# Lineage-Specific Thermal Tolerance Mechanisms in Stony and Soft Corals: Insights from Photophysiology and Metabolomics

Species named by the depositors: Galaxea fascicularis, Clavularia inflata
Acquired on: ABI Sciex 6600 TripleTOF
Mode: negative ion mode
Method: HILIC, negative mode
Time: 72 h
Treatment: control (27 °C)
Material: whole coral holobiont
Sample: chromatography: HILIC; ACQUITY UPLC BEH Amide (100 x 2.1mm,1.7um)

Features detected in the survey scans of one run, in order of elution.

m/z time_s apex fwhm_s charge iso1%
449.303 187 2.8e3 3 - -
622.318 187 2.8e3 3 - -
491.241 187 2.6e3 3 - -
686.364 187 2.5e3 6 - -
524.275 188 2.6e4 3 1 33
413.275 188 2.5e4 9 1 18
636.347 188 2.4e4 3 - -
443.286 188 2.3e4 9 1 24
409.234 188 2.0e4 4 1 18
975.642 188 1.8e4 4 1 54
638.401 188 1.8e4 3 - -
989.692 188 1.8e4 4 1 54
652.451 188 1.4e4 3 - -
552.582 188 1.4e4 3 1 35
671.475 188 1.4e4 4 - -
423.287 188 1.3e4 4 - -
537.329 188 1.1e4 3 - -
639.483 188 1.1e4 4 - -
566.588 188 7.0e3 4 - -
408.251 188 5.4e3 3 - -
477.266 188 4.2e3 11 - -
405.278 188 3.9e3 3 - -
500.277 188 3.3e4 4 - -
560.301 188 1.5e4 4 1 31
320.116 188 4.0e3 3 - -
542.291 188 3.5e3 4 - -
502.289 188 2.6e3 3 - -
671.346 188 2.3e3 3 - -
552.330 189 3.0e4 3 1 17
142.033 189 2.1e4 4 1 15
515.074 189 1.5e4 3 1 18
975.705 189 1.2e4 3 - -
328.041 189 1.2e4 4 - -
200.056 189 1.1e4 4 - -
331.021 189 1.0e4 4 - -
120.045 189 9.1e3 4 - -
438.070 189 8.1e3 6 - -
388.054 189 7.1e3 4 1 27
562.307 189 7.1e3 6 - -
404.031 189 6.9e3 4 - -
